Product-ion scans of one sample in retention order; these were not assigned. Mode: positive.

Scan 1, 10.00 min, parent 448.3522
MZ | 95.0868 | 135.1252 | 136.0739 | 165.0516 | 173.1377 | 182.0803 | 183.0838 | 186.9410 | 264.1720 | 283.2249 | 318.2139 | 379.2737 | 413.2133 | 433.3667
RA | 0.09 | 0.11 | 0.45 | 0.33 | 0.09 | 1.00 | 0.16 | 0.08 | 0.08 | 0.07 | 0.08 | 0.09 | 0.07 | 0.09

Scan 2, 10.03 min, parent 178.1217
MZ | 91.0557 | 136.1108 | 153.9331 | 153.9931 | 155.9326 | 178.1185
RA | 0.10 | 0.12 | 0.07 | 0.09 | 0.11 | 1.00

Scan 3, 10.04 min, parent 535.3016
MZ | 107.0850 | 119.0841 | 120.0875 | 142.0243 | 219.2190 | 318.1771 | 318.7754 | 397.3736 | 398.3785 | 497.2784 | 532.3701 | 533.3239 | 533.3829 | 535.3012
RA | 0.03 | 0.10 | 0.04 | 0.30 | 0.03 | 0.04 | 0.04 | 0.06 | 0.04 | 0.08 | 0.14 | 0.06 | 0.22 | 1.00

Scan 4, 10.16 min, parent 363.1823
MZ | 153.0201 | 165.0038 | 174.9884 | 181.0156 | 188.9904 | 189.0012 | 200.9986 | 203.0232 | 210.9969 | 212.0332 | 226.9408 | 311.1474 | 361.1890 | 363.1796
RA | 0.14 | 0.14 | 0.16 | 0.20 | 0.16 | 0.21 | 0.18 | 0.45 | 0.14 | 0.14 | 0.15 | 0.19 | 0.17 | 1.00

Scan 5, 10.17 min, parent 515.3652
MZ | 129.0760 | 189.1267 | 290.1797 | 292.1972 | 303.2335 | 318.2169 | 356.2719 | 413.3152 | 497.3164 | 497.3582 | 499.3632 | 512.3355 | 513.3529 | 515.3695
RA | 0.03 | 0.03 | 0.04 | 0.03 | 0.04 | 0.04 | 0.03 | 0.04 | 0.05 | 0.05 | 0.05 | 0.09 | 0.59 | 1.00

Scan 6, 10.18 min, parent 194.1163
MZ | 76.8810 | 81.0695 | 135.0452 | 136.0460 | 152.0811 | 153.0643 | 154.1005 | 159.1276 | 172.9695 | 191.1227 | 194.1129
RA | 0.05 | 0.10 | 0.22 | 0.07 | 0.07 | 0.10 | 0.12 | 0.07 | 0.06 | 0.09 | 1.00

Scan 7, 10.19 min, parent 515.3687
MZ | 142.0245 | 175.0848 | 191.1022 | 290.2216 | 292.1969 | 320.2333 | 356.2518 | 356.2800 | 405.3088 | 497.3237 | 499.3798 | 512.3391 | 513.3543 | 515.3691
RA | 0.07 | 0.04 | 0.04 | 0.03 | 0.08 | 0.03 | 0.04 | 0.05 | 0.03 | 0.06 | 0.04 | 0.12 | 0.60 | 1.00

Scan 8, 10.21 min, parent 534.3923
MZ | 85.0669 | 98.9815 | 118.0876 | 142.0283 | 362.3533 | 362.3818 | 380.3852 | 397.3667 | 398.3821 | 471.3679 | 514.3602 | 531.3630 | 532.3622 | 534.3901
RA | 0.13 | 0.09 | 0.08 | 0.15 | 0.09 | 0.14 | 0.21 | 0.09 | 0.09 | 0.08 | 0.07 | 0.62 | 0.40 | 1.00

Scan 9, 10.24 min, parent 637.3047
MZ | 147.1151 | 175.0168 | 239.0477 | 337.0224 | 338.0253 | 393.0857 | 394.0881 | 469.1172 | 525.1782 | 526.1821 | 581.2421 | 582.2439 | 583.2519 | 637.3039
RA | 0.04 | 0.01 | 0.02 | 0.16 | 0.02 | 0.10 | 0.02 | 0.02 | 0.09 | 0.03 | 0.37 | 0.11 | 0.02 | 1.00

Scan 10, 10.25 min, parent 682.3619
MZ | 239.0439 | 337.0176 | 338.0242 | 393.0850 | 394.0902 | 525.1764 | 581.2369 | 582.2429 | 583.2610 | 637.3059 | 638.3076 | 639.3053 | 640.3270 | 682.3575
RA | 0.08 | 0.25 | 0.09 | 0.18 | 0.10 | 0.09 | 0.29 | 0.52 | 0.12 | 0.44 | 1.00 | 0.28 | 0.07 | 0.77

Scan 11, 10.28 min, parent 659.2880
MZ | 301.2118 | 302.2102 | 311.2869 | 353.2651 | 379.2827 | 638.3028 | 639.2750 | 639.3013 | 641.4643 | 655.4937 | 656.4486 | 656.4906 | 657.4735 | 659.2861
RA | 0.03 | 0.01 | 0.01 | 0.01 | 0.01 | 0.01 | 0.01 | 0.01 | 0.01 | 0.01 | 0.02 | 0.01 | 0.11 | 1.00

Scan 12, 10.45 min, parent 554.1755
MZ | 207.0313 | 223.0600 | 224.0655 | 225.0421 | 281.0505 | 285.0088 | 286.0053 | 297.0799 | 299.0585 | 300.0615 | 355.0670 | 371.1002 | 372.1010 | 373.0957
RA | 0.19 | 0.50 | 0.15 | 0.45 | 0.16 | 0.29 | 0.17 | 0.14 | 0.37 | 0.19 | 0.45 | 1.00 | 0.44 | 0.14

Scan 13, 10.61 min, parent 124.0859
MZ | 115.9648 | 124.0863
RA | 0.06 | 1.00

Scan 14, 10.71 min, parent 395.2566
MZ | 85.0269 | 125.0003 | 198.9927 | 247.2355 | 266.0171 | 305.2477 | 347.3379 | 369.1440 | 369.2481 | 379.3125 | 393.1733 | 393.2304 | 393.2996 | 395.2592
RA | 0.12 | 0.12 | 0.11 | 0.11 | 0.14 | 0.13 | 0.11 | 0.11 | 0.12 | 0.11 | 0.11 | 0.12 | 0.21 | 1.00

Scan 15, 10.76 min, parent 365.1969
MZ | 123.1160 | 165.8365 | 168.0669 | 174.9870 | 189.0045 | 190.0042 | 199.0184 | 209.0091 | 211.0237 | 277.1373 | 279.9943 | 281.1109 | 363.1843 | 365.1975
RA | 0.15 | 0.10 | 0.10 | 0.17 | 0.17 | 0.13 | 0.10 | 0.10 | 0.17 | 0.12 | 0.10 | 0.18 | 0.17 | 1.00

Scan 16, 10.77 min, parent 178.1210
MZ | 119.0316 | 119.0482 | 120.0523 | 132.0649 | 135.0909 | 135.9268 | 135.9472 | 155.9332 | 178.1193
RA | 0.12 | 0.21 | 0.11 | 0.12 | 0.11 | 0.13 | 0.13 | 0.06 | 1.00

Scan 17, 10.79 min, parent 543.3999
MZ | 184.0743 | 189.0123 | 189.1214 | 219.1375 | 300.2991 | 303.2329 | 318.2141 | 321.2259 | 523.3626 | 525.3959 | 540.3762 | 540.5457 | 541.3859 | 543.3993
RA | 0.02 | 0.03 | 0.04 | 0.05 | 0.02 | 0.03 | 0.03 | 0.04 | 0.04 | 0.05 | 0.12 | 0.04 | 1.00 | 0.97

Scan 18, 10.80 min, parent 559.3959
MZ | 95.0838 | 131.0878 | 135.1202 | 149.1313 | 189.1234 | 206.0963 | 225.1492 | 335.2192 | 539.4495 | 541.3865 | 556.4014 | 557.3771 | 557.4550 | 559.3956
RA | 0.13 | 0.05 | 0.05 | 0.05 | 0.05 | 0.05 | 0.04 | 0.05 | 0.07 | 0.06 | 0.07 | 0.70 | 0.31 | 1.00

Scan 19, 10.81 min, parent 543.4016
MZ | 123.0400 | 189.1240 | 246.1599 | 262.1492 | 300.3012 | 318.2136 | 320.2289 | 525.3909 | 540.3710 | 540.5303 | 541.3204 | 541.3844 | 543.4010
RA | 0.02 | 0.02 | 0.02 | 0.03 | 0.03 | 0.10 | 0.04 | 0.02 | 0.13 | 0.05 | 0.05 | 1.00 | 0.74

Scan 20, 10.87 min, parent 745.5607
MZ | 159.1190 | 184.0726 | 227.1845 | 264.2675 | 278.9991 | 337.2698 | 339.2973 | 407.1635 | 429.3067 | 447.3040 | 691.5219 | 692.5400 | 709.5369 | 710.5480
RA | 0.15 | 1.00 | 0.13 | 0.20 | 0.10 | 0.60 | 0.13 | 0.11 | 0.25 | 0.18 | 0.19 | 0.11 | 0.62 | 0.17

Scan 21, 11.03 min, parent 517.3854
MZ | 81.0658 | 123.1166 | 149.0942 | 203.1752 | 215.1793 | 259.1720 | 279.2335 | 369.3485 | 480.2731 | 501.3973 | 514.3651 | 514.4286 | 515.3676 | 517.3823
RA | 0.07 | 0.05 | 0.07 | 0.06 | 0.06 | 0.05 | 0.05 | 0.06 | 0.07 | 0.05 | 0.11 | 0.05 | 1.00 | 0.43

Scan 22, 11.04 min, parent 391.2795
MZ | 131.0867 | 135.0808 | 147.1165 | 184.0696 | 206.0036 | 211.0327 | 216.0760 | 229.0334 | 283.0313 | 349.2726 | 355.2722 | 371.3688 | 389.3126 | 391.2830
RA | 0.11 | 0.09 | 0.11 | 0.15 | 0.12 | 0.11 | 0.11 | 0.09 | 0.09 | 0.09 | 0.10 | 0.12 | 0.12 | 1.00

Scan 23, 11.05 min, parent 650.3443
MZ | 138.0534 | 186.0735 | 187.0769 | 199.9819 | 204.0836 | 264.2710 | 278.9977 | 366.1395 | 367.1369 | 541.4589 | 647.4695 | 648.4277 | 648.4871 | 650.3386
RA | 0.56 | 0.54 | 0.26 | 0.22 | 0.28 | 0.68 | 0.23 | 0.92 | 0.23 | 0.22 | 0.64 | 0.40 | 0.26 | 1.00

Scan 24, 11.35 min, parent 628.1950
MZ | 207.0326 | 223.0629 | 225.0416 | 266.9996 | 281.0551 | 285.0055 | 299.0585 | 300.0650 | 355.0677 | 356.0692 | 371.1003 | 372.0990 | 373.0975 | 445.1176
RA | 0.13 | 0.36 | 0.36 | 0.21 | 0.12 | 0.28 | 0.56 | 0.14 | 0.70 | 0.21 | 1.00 | 0.23 | 0.16 | 0.22

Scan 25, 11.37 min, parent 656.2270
MZ | 119.0853 | 138.8973 | 264.2732 | 285.0107 | 325.1606 | 355.0789 | 369.1924 | 371.1120 | 525.4653 | 561.4280 | 615.4838 | 653.4423 | 654.4629 | 656.2301
RA | 0.29 | 0.39 | 0.29 | 0.37 | 0.32 | 0.31 | 0.35 | 0.65 | 0.33 | 0.30 | 0.34 | 0.98 | 0.83 | 1.00

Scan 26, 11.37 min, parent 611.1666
MZ | 207.0294 | 223.0608 | 225.0409 | 266.9986 | 285.0081 | 286.0060 | 299.0572 | 355.0706 | 356.0691 | 371.1011 | 372.0985 | 373.0984 | 445.1146 | 609.3387
RA | 0.19 | 0.45 | 0.33 | 0.23 | 0.70 | 0.22 | 0.36 | 0.91 | 0.37 | 1.00 | 0.34 | 0.36 | 0.29 | 0.26

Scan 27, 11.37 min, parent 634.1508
MZ | 225.0446 | 226.0459 | 357.0656 | 358.0645 | 371.0977 | 372.1043 | 373.0995 | 374.0995 | 375.0971 | 448.1201 | 601.5040 | 631.4432 | 632.4491 | 634.1503
RA | 0.13 | 0.12 | 0.43 | 0.18 | 0.15 | 0.31 | 0.22 | 0.41 | 0.20 | 0.13 | 0.15 | 0.16 | 0.16 | 1.00

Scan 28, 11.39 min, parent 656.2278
MZ | 133.0950 | 187.1119 | 204.1067 | 342.1499 | 355.0665 | 480.3179 | 525.4683 | 634.4013 | 641.4725 | 653.3404 | 653.4340 | 653.5263 | 654.4728 | 656.2221
RA | 0.29 | 0.44 | 0.31 | 0.40 | 0.34 | 0.38 | 0.40 | 0.29 | 0.31 | 0.81 | 1.00 | 0.47 | 0.65 | 0.42

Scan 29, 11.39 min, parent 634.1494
MZ | 140.0699 | 225.0396 | 226.0441 | 299.0658 | 335.1435 | 356.0635 | 359.0579 | 373.0973 | 374.0930 | 631.4557 | 632.4144 | 632.4485 | 632.4969 | 634.1487
RA | 0.24 | 0.15 | 0.17 | 0.17 | 0.16 | 0.14 | 0.18 | 0.23 | 0.23 | 0.34 | 0.17 | 0.14 | 0.20 | 1.00

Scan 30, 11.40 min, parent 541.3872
MZ | 121.1008 | 175.1099 | 205.0832 | 219.1028 | 234.0774 | 282.2760 | 284.2956 | 300.2879 | 319.2261 | 505.4273 | 520.4772 | 538.3069 | 539.3712 | 541.3854
RA | 0.08 | 0.04 | 0.05 | 0.03 | 0.04 | 0.08 | 0.05 | 0.06 | 0.03 | 0.06 | 0.03 | 0.03 | 0.12 | 1.00

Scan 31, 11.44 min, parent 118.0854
MZ | 94.9431 | 118.0836
RA | 0.07 | 1.00

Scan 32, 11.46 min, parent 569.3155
MZ | 126.0511 | 138.0511 | 144.0628 | 186.0777 | 204.0813 | 219.1360 | 252.2682 | 255.2910 | 264.2658 | 300.2846 | 553.4235 | 561.3085 | 566.5499 | 567.4028
RA | 0.28 | 0.27 | 0.24 | 0.56 | 0.71 | 0.48 | 0.34 | 0.20 | 0.37 | 0.30 | 0.32 | 0.30 | 0.50 | 1.00

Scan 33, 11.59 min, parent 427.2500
MZ | 136.9708 | 164.9837 | 180.9776 | 194.9911 | 196.9775 | 198.9891 | 213.0064 | 214.9795 | 228.9986 | 247.0577 | 265.0699 | 331.6673 | 425.2880 | 427.2497
RA | 0.11 | 0.15 | 0.24 | 0.18 | 0.12 | 0.21 | 0.33 | 0.18 | 0.32 | 0.13 | 0.18 | 0.14 | 0.15 | 1.00

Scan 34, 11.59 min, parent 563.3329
MZ | 155.1047 | 225.1172 | 282.2792 | 307.2618 | 543.4890 | 548.5379 | 549.5567 | 560.4018 | 560.4375 | 560.4746 | 561.3272 | 561.4131 | 561.4867 | 563.3337
RA | 0.06 | 0.04 | 0.04 | 0.05 | 0.07 | 0.05 | 0.04 | 0.10 | 0.08 | 0.08 | 0.08 | 0.22 | 0.35 | 1.00

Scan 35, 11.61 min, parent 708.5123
MZ | 184.0720 | 327.0776 | 383.1398 | 439.2058 | 495.2722 | 551.3301 | 552.3459 | 607.3962 | 608.3956 | 663.4487 | 664.4539 | 705.4998 | 706.5292 | 708.5103
RA | 0.85 | 0.37 | 0.27 | 0.59 | 0.80 | 0.69 | 0.23 | 0.84 | 0.41 | 0.93 | 0.48 | 0.24 | 0.39 | 1.00

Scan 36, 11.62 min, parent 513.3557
MZ | 115.9385 | 138.0639 | 142.0247 | 180.0826 | 203.1419 | 233.1134 | 234.1224 | 290.1843 | 392.4381 | 471.3655 | 497.4327 | 510.2800 | 511.3658 | 513.3538
RA | 0.03 | 0.06 | 0.07 | 0.06 | 0.03 | 0.03 | 0.03 | 0.06 | 0.04 | 0.03 | 0.04 | 0.03 | 0.03 | 1.00

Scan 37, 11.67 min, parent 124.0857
MZ | 83.0613 | 124.0860
RA | 0.02 | 1.00

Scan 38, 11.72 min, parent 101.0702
MZ | 100.0740 | 100.1131 | 101.0702 | 101.5061
RA | 0.09 | 0.08 | 1.00 | 0.11

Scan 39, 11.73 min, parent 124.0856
MZ | 83.0604 | 124.0861
RA | 0.02 | 1.00

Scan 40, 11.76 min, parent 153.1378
MZ | 125.1065 | 153.1355
RA | 0.07 | 1.00

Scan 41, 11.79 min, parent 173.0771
MZ | 90.9493 | 130.0607 | 151.9404 | 156.0690 | 173.0765
RA | 0.10 | 0.26 | 0.12 | 0.17 | 1.00

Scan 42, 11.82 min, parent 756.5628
MZ | 165.1612 | 184.0709 | 185.0717 | 195.0057 | 264.2600 | 282.2782 | 408.1700 | 467.8238 | 502.3268 | 580.9089 | 752.5583 | 753.5456 | 755.0365 | 756.5614
RA | 0.01 | 0.16 | 0.01 | 0.01 | 0.02 | 0.01 | 0.01 | 0.01 | 0.01 | 0.01 | 0.01 | 0.01 | 0.02 | 1.00

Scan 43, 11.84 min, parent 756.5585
MZ | 87.0424 | 97.0809 | 184.0723 | 215.1430 | 229.1727 | 264.2662 | 331.2373 | 447.2919 | 502.3354 | 594.5049 | 738.5204 | 753.5677 | 755.0321 | 756.5602
RA | 0.01 | 0.01 | 0.14 | 0.01 | 0.01 | 0.01 | 0.01 | 0.01 | 0.02 | 0.01 | 0.01 | 0.01 | 0.02 | 1.00

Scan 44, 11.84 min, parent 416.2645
MZ | 97.0294 | 230.0145 | 230.0802 | 232.0492 | 273.0864 | 395.7530 | 396.2611 | 396.7531 | 398.2568 | 404.7568 | 405.2598 | 405.7479 | 406.2501 | 407.2551
RA | 0.20 | 0.10 | 0.11 | 0.11 | 0.10 | 1.00 | 0.43 | 0.65 | 0.11 | 0.79 | 0.23 | 0.18 | 0.11 | 0.12

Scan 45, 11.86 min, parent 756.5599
MZ | 184.0720 | 195.0000 | 233.1755 | 234.1799 | 273.2040 | 279.2328 | 339.2920 | 502.3312 | 621.4282 | 753.5250 | 753.5737 | 754.5584 | 755.0427 | 756.5597
RA | 0.10 | 0.01 | 0.01 | 0.01 | 0.01 | 0.01 | 0.02 | 0.02 | 0.02 | 0.01 | 0.02 | 0.02 | 0.01 | 1.00

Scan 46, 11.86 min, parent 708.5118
MZ | 184.0722 | 383.1467 | 439.2020 | 495.2683 | 496.2693 | 551.3246 | 607.3942 | 608.3951 | 663.4512 | 664.4587 | 705.5251 | 706.4910 | 706.5930 | 708.5145
RA | 0.20 | 0.29 | 0.51 | 0.69 | 0.15 | 0.64 | 0.79 | 0.33 | 0.63 | 0.41 | 0.19 | 0.30 | 0.18 | 1.00

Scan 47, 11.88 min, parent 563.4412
MZ | 101.0711 | 102.1248 | 173.1363 | 258.1566 | 264.2683 | 279.2334 | 306.2484 | 527.4923 | 543.4742 | 545.5011 | 560.3684 | 560.4092 | 561.3928 | 561.4876
RA | 1.00 | 0.09 | 0.06 | 0.05 | 0.05 | 0.07 | 0.04 | 0.05 | 0.09 | 0.04 | 0.06 | 0.05 | 0.09 | 0.34

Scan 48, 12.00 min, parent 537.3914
MZ | 95.0857 | 173.0916 | 191.1046 | 201.0880 | 243.1372 | 258.1597 | 259.1681 | 264.2639 | 282.2737 | 473.3382 | 503.3973 | 506.2006 | 517.4675 | 537.3906
RA | 0.04 | 0.07 | 0.06 | 0.04 | 0.06 | 0.14 | 0.04 | 0.05 | 0.06 | 0.05 | 0.04 | 0.04 | 0.05 | 1.00

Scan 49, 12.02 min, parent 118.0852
MZ | 74.9367 | 118.0854
RA | 0.10 | 1.00

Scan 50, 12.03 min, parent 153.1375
MZ | 99.0559 | 123.0747 | 137.1212 | 151.1222 | 153.1356
RA | 0.11 | 0.10 | 0.11 | 0.06 | 1.00

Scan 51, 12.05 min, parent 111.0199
MZ | 79.0022 | 88.0048 | 89.0008 | 93.0043 | 97.0099 | 98.0127 | 100.0112 | 100.9979 | 106.0154 | 109.0184
RA | 0.14 | 0.42 | 0.09 | 0.12 | 1.00 | 0.13 | 0.47 | 0.09 | 0.65 | 0.70

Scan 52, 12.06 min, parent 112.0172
MZ | 79.0000 | 79.9956 | 88.0044 | 89.0019 | 89.9324 | 97.0097 | 98.0024 | 100.0137 | 106.0146 | 107.0117 | 109.0194 | 110.0153 | 112.0165
RA | 0.11 | 0.15 | 0.56 | 0.15 | 0.19 | 1.00 | 0.16 | 0.17 | 0.15 | 0.24 | 0.62 | 0.33 | 0.14

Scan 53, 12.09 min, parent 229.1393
MZ | 118.9645 | 145.9517 | 148.0874 | 165.9594 | 181.9749 | 186.9763 | 189.1117 | 211.0930 | 229.1398
RA | 0.08 | 0.09 | 0.07 | 0.07 | 0.09 | 0.08 | 0.22 | 0.08 | 1.00

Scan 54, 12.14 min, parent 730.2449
MZ | 148.9935 | 184.0726 | 185.0677 | 209.1533 | 331.2618 | 603.5656 | 624.3384 | 686.4427 | 727.4843 | 727.5367 | 727.9739 | 728.4717 | 728.5208 | 730.2409
RA | 0.12 | 1.00 | 0.12 | 0.14 | 0.13 | 0.14 | 0.12 | 0.19 | 0.81 | 0.29 | 0.74 | 0.44 | 0.36 | 0.36

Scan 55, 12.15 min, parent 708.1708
MZ | 223.0646 | 224.0653 | 285.0143 | 299.0618 | 356.0727 | 357.0688 | 371.1043 | 372.1004 | 373.1050 | 374.0976 | 448.1157 | 705.5475 | 706.4882 | 708.1740
RA | 0.11 | 0.12 | 0.09 | 0.19 | 0.13 | 0.17 | 0.11 | 0.13 | 0.17 | 0.26 | 0.13 | 0.11 | 0.18 | 1.00

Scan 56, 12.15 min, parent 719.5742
MZ | 87.0421 | 125.0013 | 184.0721 | 185.0760 | 264.2651 | 300.2863 | 538.5232 | 539.5264 | 556.5277 | 557.5345 | 558.5361 | 716.5233 | 717.5397 | 719.5711
RA | 0.03 | 0.03 | 1.00 | 0.06 | 0.03 | 0.05 | 0.04 | 0.02 | 0.09 | 0.04 | 0.03 | 0.03 | 0.05 | 0.22

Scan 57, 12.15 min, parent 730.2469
MZ | 145.1029 | 184.0716 | 249.2174 | 276.1743 | 313.2794 | 339.2859 | 371.1001 | 539.3729 | 727.4084 | 727.4726 | 727.6302 | 727.9730 | 728.4727 | 728.5906
RA | 0.10 | 0.80 | 0.10 | 0.10 | 0.15 | 0.27 | 0.13 | 0.13 | 0.18 | 1.00 | 0.14 | 0.70 | 0.45 | 0.12

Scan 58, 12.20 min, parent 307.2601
MZ | 109.0751 | 161.1346 | 217.0566 | 233.2186 | 241.1994 | 242.8595 | 264.0173 | 305.1588 | 307.2630
RA | 0.10 | 0.15 | 0.14 | 0.08 | 0.08 | 0.12 | 0.13 | 0.20 | 1.00

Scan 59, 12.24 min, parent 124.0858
MZ | 80.0507 | 124.0857
RA | 0.02 | 1.00

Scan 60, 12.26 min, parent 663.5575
MZ | 253.1799 | 319.2576 | 347.2934 | 348.2941 | 477.3941 | 585.5024 | 627.5407 | 628.5386 | 645.5552 | 660.4687 | 660.5254 | 661.4290 | 661.5273 | 663.5573
RA | 0.29 | 0.39 | 0.40 | 0.30 | 0.28 | 0.35 | 0.61 | 0.35 | 0.32 | 0.27 | 0.89 | 0.29 | 0.52 | 1.00

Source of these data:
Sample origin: Mus musculus
Acquired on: maXis
Preparation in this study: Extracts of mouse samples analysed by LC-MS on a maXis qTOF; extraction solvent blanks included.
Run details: model: MUP-uPA; genotype: wild type
Title: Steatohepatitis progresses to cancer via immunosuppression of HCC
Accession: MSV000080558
